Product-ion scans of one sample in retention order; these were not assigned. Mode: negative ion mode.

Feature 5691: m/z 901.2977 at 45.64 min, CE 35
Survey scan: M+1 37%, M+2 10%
productMz = np.array([883.1224, 857.0822, 841.4943, 739.4658, 725.4212, 859.4072, 883.7480, 541.3525, 814.6011, 779.3257, 665.4395, 815.2275, 697.5312, 593.5207, 812.8622, 521.6405, 552.3371, 871.3974, 489.5397, 811.0486, 653.3235, 691.3033, 747.1774, 689.3342, 683.2737, 753.1265, 631.3671, 737.0532])
abundance = np.array([100, 41, 39, 30, 25, 22, 20, 20, 18, 16, 15, 15, 15, 14, 14, 12, 11, 10, 10, 9, 8, 7, 7, 6, 6, 6, 5, 5])

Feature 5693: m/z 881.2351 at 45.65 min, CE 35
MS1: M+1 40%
productMz = np.array([481.3524, 399.2180, 863.3674, 749.2039, 417.0942, 750.4532, 419.2814, 349.3811, 373.2325, 845.3542, 745.3940, 751.1282, 520.2360, 348.7534, 330.8438, 381.3104, 285.0549, 545.3251, 763.3433, 453.1485, 849.0687])
abundance = np.array([100, 55, 40, 30, 29, 12, 10, 7, 6, 6, 6, 5, 4, 4, 4, 4, 4, 4, 4, 4, 4])

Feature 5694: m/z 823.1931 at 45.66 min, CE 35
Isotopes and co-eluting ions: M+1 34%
productMz = np.array([805.4636, 804.7933, 763.2470, 793.5432, 563.1689, 687.4186, 661.2853, 367.3452, 743.5639, 605.2200, 719.6788, 431.2243, 647.3066, 737.3758, 779.5488, 301.8365, 574.9435])
abundance = np.array([100, 80, 66, 57, 55, 47, 44, 39, 30, 29, 27, 27, 26, 26, 18, 16, 14])

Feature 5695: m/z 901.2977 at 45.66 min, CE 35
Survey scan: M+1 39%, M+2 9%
productMz = np.array([883.4705, 521.2612, 797.5482, 665.5193, 841.3647, 857.4283, 706.3542, 859.3986, 675.1401, 775.1912, 683.4458, 520.2508, 502.9036, 328.9554, 381.3809, 448.7383, 823.2355, 651.5989, 503.5640, 780.9246, 705.3737, 531.4980, 838.8494, 682.4785, 725.5872, 300.1725])
abundance = np.array([100, 48, 42, 24, 23, 19, 14, 12, 11, 8, 8, 7, 7, 6, 6, 5, 5, 5, 5, 5, 5, 4, 4, 4, 4, 3])

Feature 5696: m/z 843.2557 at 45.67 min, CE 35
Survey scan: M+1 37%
productMz = np.array([825.1010, 826.4460, 665.5381, 666.9045, 807.1390, 505.3295, 813.4533, 814.6630, 667.9750, 668.6558, 708.5958, 781.2758, 564.2977, 723.3497, 664.3333, 764.1224, 506.0232, 609.4233, 508.1490, 334.9707, 623.8460, 783.4489, 649.1824, 433.9758, 650.3969, 567.6340, 411.0055, 639.2718])
abundance = np.array([100, 90, 90, 42, 34, 33, 25, 20, 20, 14, 13, 13, 13, 12, 11, 11, 11, 10, 10, 10, 9, 8, 8, 7, 6, 6, 6, 6])

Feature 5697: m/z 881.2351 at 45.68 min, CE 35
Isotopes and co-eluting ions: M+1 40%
productMz = np.array([399.3203, 481.4827, 400.2167, 698.0464, 706.1154, 332.2136, 742.4994, 846.6602, 864.2258, 482.3135, 349.1243, 414.4850, 720.6349, 838.5059])
abundance = np.array([100, 93, 40, 36, 24, 23, 22, 19, 18, 16, 13, 12, 12, 11])

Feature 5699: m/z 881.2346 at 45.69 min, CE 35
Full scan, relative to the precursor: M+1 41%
productMz = np.array([417.1673, 481.3207, 399.0106, 863.3411, 749.2230, 706.8242, 547.2268, 587.1485, 700.9602, 349.3849, 521.1582, 864.0536, 519.5890])
abundance = np.array([100, 71, 45, 44, 25, 18, 18, 12, 10, 10, 8, 8, 6])

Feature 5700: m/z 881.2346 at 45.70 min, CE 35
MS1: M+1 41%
productMz = np.array([750.4984, 481.2626, 626.0587, 864.3160, 865.4757, 400.0981, 852.1572, 399.0707, 482.3942, 331.3380, 749.0867])
abundance = np.array([100, 98, 45, 40, 36, 35, 21, 19, 19, 14, 12])

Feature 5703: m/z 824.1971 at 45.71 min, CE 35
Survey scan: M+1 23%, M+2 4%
productMz = np.array([745.4751, 757.7755, 629.5167])
abundance = np.array([100, 56, 25])

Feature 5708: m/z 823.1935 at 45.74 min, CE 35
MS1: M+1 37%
productMz = np.array([583.4422, 647.5099])
abundance = np.array([100, 89])

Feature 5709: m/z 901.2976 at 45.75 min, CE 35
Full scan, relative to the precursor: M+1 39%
productMz = np.array([858.5588, 884.2551, 866.3383, 726.1342, 522.4104, 872.5084, 764.4584, 684.3596, 798.5025])
abundance = np.array([100, 52, 30, 30, 25, 19, 19, 17, 16])

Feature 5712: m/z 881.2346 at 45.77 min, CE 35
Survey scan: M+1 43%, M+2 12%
productMz = np.array([839.3525, 865.5294, 841.7263, 795.4022, 705.4870, 634.7811, 387.9800, 838.4913, 846.8359, 709.2280, 702.1505, 417.3000, 777.1554, 707.5881, 767.5775, 685.4515])
abundance = np.array([100, 72, 58, 43, 38, 28, 25, 19, 18, 17, 16, 16, 16, 14, 12, 11])

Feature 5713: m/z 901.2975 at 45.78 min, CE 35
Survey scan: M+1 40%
productMz = np.array([806.7053, 693.1540, 666.2319, 814.3096, 841.1422, 665.1334, 884.5933])
abundance = np.array([100, 100, 88, 87, 87, 87, 69])

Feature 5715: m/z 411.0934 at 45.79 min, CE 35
productMz = np.array([368.2691, 313.0712])
abundance = np.array([100, 23])

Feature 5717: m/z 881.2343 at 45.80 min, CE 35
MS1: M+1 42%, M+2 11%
productMz = np.array([720.4472, 383.1270, 621.6177, 839.1421, 767.7834, 761.4191, 780.3663, 777.4185, 865.5981, 779.1089, 679.1646, 395.3283, 717.5214, 803.5424, 739.0844])
abundance = np.array([100, 91, 82, 64, 61, 48, 47, 46, 45, 38, 34, 29, 27, 27, 20])

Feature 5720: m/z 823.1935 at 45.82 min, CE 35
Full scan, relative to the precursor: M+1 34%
productMz = np.array([663.4480, 635.6105, 421.2908, 765.1885, 807.5829, 695.0689, 603.2381])
abundance = np.array([100, 98, 49, 29, 26, 22, 18])

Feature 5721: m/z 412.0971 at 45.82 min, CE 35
productMz = np.array([367.9983, 393.1801, 267.9214, 163.8941, 286.2445])
abundance = np.array([100, 74, 50, 47, 23])

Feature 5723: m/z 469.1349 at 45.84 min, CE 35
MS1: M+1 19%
productMz = np.array([327.1786, 326.1823, 325.1381, 369.2133, 163.0497, 368.1859, 409.2180, 367.1460, 165.0155, 164.0788])
abundance = np.array([100, 60, 49, 34, 10, 10, 7, 5, 4, 4])

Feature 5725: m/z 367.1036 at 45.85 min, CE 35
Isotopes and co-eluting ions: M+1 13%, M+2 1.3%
productMz = np.array([118.9863, 162.9773, 119.9827, 164.0185])
abundance = np.array([100, 73, 68, 51])

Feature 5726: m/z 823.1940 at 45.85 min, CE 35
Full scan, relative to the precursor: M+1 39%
productMz = np.array([693.2949, 560.6535, 662.9670, 781.4496, 667.1301, 648.6073, 631.4645])
abundance = np.array([100, 68, 60, 41, 31, 26, 26])

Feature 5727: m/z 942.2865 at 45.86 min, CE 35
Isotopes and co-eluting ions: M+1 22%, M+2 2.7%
productMz = np.array([898.2563, 924.8166, 604.3045, 420.1343, 923.5436, 780.2768, 521.9607, 862.9406, 854.5215, 615.8534, 910.3245, 644.9372, 822.2060, 630.3254, 831.4692])
abundance = np.array([100, 65, 55, 42, 41, 40, 31, 28, 24, 22, 20, 18, 15, 14, 11])

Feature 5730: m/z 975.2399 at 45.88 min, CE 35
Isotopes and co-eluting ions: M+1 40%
productMz = np.array([957.4322, 799.2733, 956.5502, 637.3600, 475.1087, 895.3495, 367.1542, 651.4352, 867.2913, 843.6705, 913.6791])
abundance = np.array([100, 92, 37, 34, 23, 21, 21, 16, 16, 11, 7])

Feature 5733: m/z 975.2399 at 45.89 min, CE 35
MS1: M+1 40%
productMz = np.array([957.5657, 799.4713, 958.4043, 505.2771, 667.6340, 718.4843, 913.6287, 411.1272, 506.3228, 940.2148])
abundance = np.array([100, 91, 87, 15, 10, 9, 8, 8, 6, 6])

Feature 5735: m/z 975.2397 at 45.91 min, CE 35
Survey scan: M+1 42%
productMz = np.array([957.5159, 667.3717, 799.4812, 896.0734, 956.1533, 367.2562, 613.2794, 857.5991, 619.0402, 842.2818, 843.2125, 633.5048, 493.0602, 505.3422, 912.5703, 637.8026, 798.2598, 824.2388, 915.7670, 914.5477, 943.4174, 464.9739, 709.6203, 649.3550])
abundance = np.array([100, 30, 24, 15, 15, 14, 11, 11, 10, 10, 10, 9, 6, 6, 6, 6, 6, 5, 5, 5, 4, 4, 4, 3])

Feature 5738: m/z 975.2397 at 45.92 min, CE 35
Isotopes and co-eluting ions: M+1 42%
productMz = np.array([957.4271, 799.5089, 958.3389, 781.5876, 367.9778, 800.7602, 648.1874, 807.1915, 931.6855, 826.3105, 411.1110, 912.9708, 619.5051, 620.5185])
abundance = np.array([100, 61, 42, 28, 23, 22, 20, 16, 15, 14, 12, 10, 9, 7])

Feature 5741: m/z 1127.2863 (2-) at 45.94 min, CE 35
productMz = np.array([563.1939, 512.9476, 413.3834, 950.7513])
abundance = np.array([100, 7, 5, 3])

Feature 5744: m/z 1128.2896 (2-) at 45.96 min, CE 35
productMz = np.array([563.2955, 564.3013, 606.1733, 1051.3276])
abundance = np.array([100, 18, 10, 4])

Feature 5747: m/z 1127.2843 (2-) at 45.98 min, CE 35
productMz = np.array([563.1356, 431.0943])
abundance = np.array([100, 5])

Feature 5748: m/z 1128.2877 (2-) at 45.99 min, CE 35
productMz = np.array([563.2129, 564.2227, 1068.4431, 386.1726, 527.2371, 931.3319])
abundance = np.array([100, 87, 13, 5, 5, 3])

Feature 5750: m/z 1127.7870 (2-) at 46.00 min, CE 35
productMz = np.array([563.2219])
abundance = np.array([100])

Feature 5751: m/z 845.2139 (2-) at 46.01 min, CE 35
productMz = np.array([827.3287, 826.3478, 669.4776, 665.4849, 683.4822, 664.7255, 783.4316, 668.5215, 784.5086, 345.4897, 507.4395, 809.3559, 667.2831, 709.6523, 765.4716, 681.1752, 505.5464, 682.5434, 506.6352])
abundance = np.array([100, 44, 42, 20, 11, 10, 10, 10, 8, 7, 7, 7, 6, 5, 5, 4, 4, 3, 3])

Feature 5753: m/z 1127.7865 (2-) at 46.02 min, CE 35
productMz = np.array([563.0912])
abundance = np.array([100])

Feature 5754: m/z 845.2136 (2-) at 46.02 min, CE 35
productMz = np.array([827.4327, 826.4391, 669.5095, 507.5342, 665.4908, 668.4591, 506.6350, 683.5046, 783.5277, 667.4553, 808.3140, 809.3932, 709.4649, 664.0898, 784.4045, 651.4326, 345.4739, 785.4025, 488.3037, 489.5315, 782.4089, 764.8375])
abundance = np.array([100, 73, 33, 17, 15, 14, 11, 11, 10, 6, 6, 6, 5, 5, 4, 4, 4, 4, 4, 3, 3, 3])

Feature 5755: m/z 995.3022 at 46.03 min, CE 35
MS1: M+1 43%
productMz = np.array([951.5862])
abundance = np.array([100])

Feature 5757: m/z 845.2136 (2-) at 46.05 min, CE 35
productMz = np.array([827.3448, 669.4562, 828.4562, 665.4086, 507.4683, 345.3371, 783.3067, 809.4144, 670.5298, 765.3898, 489.2415])
abundance = np.array([100, 28, 16, 12, 10, 6, 5, 5, 4, 4, 3])

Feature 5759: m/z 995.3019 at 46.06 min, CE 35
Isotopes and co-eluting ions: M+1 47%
productMz = np.array([563.1156, 975.1660, 797.5382, 977.5242])
abundance = np.array([100, 79, 26, 24])

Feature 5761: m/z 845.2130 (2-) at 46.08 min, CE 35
productMz = np.array([827.4081, 669.3912, 665.3512, 828.4257, 507.4385, 785.3719, 783.4879, 765.3820, 683.4319, 670.4919, 345.4749, 667.0613, 809.6652, 651.4651])
abundance = np.array([100, 31, 16, 16, 9, 8, 8, 6, 5, 5, 5, 4, 4, 3])

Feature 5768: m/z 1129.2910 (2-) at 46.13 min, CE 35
productMz = np.array([564.1635, 563.2443, 565.3321])
abundance = np.array([100, 89, 17])

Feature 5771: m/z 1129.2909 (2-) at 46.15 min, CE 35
productMz = np.array([564.2386, 563.0902, 565.2249])
abundance = np.array([100, 95, 23])

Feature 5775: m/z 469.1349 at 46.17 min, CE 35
productMz = np.array([325.1448, 367.1266, 163.0089, 407.2040, 305.2291, 161.0694])
abundance = np.array([100, 23, 10, 5, 4, 3])

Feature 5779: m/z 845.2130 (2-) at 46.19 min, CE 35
productMz = np.array([827.3775, 828.3074, 563.2726, 1127.5428, 669.4716, 564.1238, 507.3940, 668.4432, 785.4138, 670.5450, 345.4214, 508.3602, 802.4588, 1128.2119, 572.4056, 665.4461, 786.2330, 652.2141, 683.1573, 505.3998, 725.6313, 739.7024, 585.6076, 784.3553, 343.7936, 809.5444, 801.5610])
abundance = np.array([100, 56, 42, 32, 32, 19, 16, 11, 11, 10, 8, 7, 6, 5, 5, 4, 4, 4, 4, 4, 4, 3, 3, 3, 3, 3, 3])

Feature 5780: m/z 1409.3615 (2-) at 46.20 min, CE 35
productMz = np.array([582.4019])
abundance = np.array([100])

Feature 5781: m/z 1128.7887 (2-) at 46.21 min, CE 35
productMz = np.array([563.2230, 564.2004])
abundance = np.array([100, 90])

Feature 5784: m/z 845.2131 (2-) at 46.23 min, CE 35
productMz = np.array([827.4289, 669.2952, 828.3925, 670.4753, 507.5089, 665.4013, 785.3307, 783.5569, 508.3730, 683.4045, 815.4971, 684.7286, 488.2568, 709.2891, 784.6678, 667.2676, 345.2655, 809.6827])
abundance = np.array([100, 48, 24, 15, 13, 12, 11, 9, 9, 9, 5, 5, 4, 4, 4, 3, 3, 3])

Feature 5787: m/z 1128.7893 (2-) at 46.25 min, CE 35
productMz = np.array([563.1683, 564.1863])
abundance = np.array([100, 96])

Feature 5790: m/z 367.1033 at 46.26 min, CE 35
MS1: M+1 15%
productMz = np.array([119.0282, 163.1088, 307.1719, 161.0691, 202.9255])
abundance = np.array([100, 54, 27, 10, 8])

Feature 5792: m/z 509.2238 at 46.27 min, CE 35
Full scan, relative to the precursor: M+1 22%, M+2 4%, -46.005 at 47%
productMz = np.array([193.0628, 337.1275, 491.3967, 449.4048, 355.2497, 347.3651, 466.2035, 235.2608, 270.2062, 224.8462, 465.3499, 463.2281, 174.9177, 329.3141, 311.3022, 379.2944, 391.2729, 479.1814, 285.0295, 173.1644, 494.2878])
abundance = np.array([100, 89, 50, 19, 18, 15, 14, 13, 9, 7, 7, 7, 6, 6, 5, 4, 4, 4, 3, 3, 3])

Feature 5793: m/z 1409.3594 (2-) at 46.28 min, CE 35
productMz = np.array([1296.5585, 1205.3933, 1391.9297, 1393.5135])
abundance = np.array([100, 74, 58, 53])

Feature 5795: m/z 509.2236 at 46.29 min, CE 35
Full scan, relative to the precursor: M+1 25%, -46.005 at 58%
productMz = np.array([463.2895, 337.1543, 193.0384, 491.4141, 235.1129, 449.4884, 355.1323, 448.3502, 329.2347, 465.4108])
abundance = np.array([100, 85, 84, 17, 16, 11, 10, 9, 7, 6])

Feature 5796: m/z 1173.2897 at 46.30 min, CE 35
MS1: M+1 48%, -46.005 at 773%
productMz = np.array([627.0405, 903.4242, 1156.2498])
abundance = np.array([100, 76, 71])

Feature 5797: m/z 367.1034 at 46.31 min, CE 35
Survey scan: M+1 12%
productMz = np.array([119.0490, 163.0518, 307.1382, 349.1255, 203.0529])
abundance = np.array([100, 71, 10, 5, 3])

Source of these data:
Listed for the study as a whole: Petroselinum crispum, blank sample
Mass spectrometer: LTQ-FT (Thermo Fisher Scientific)
Run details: cultivar: Paramount; treatment: greenhouse grown, 15N labeled; organism: Petroselinum crispum; tissue: shoot
Dataset: LC-MS analysis of parsley
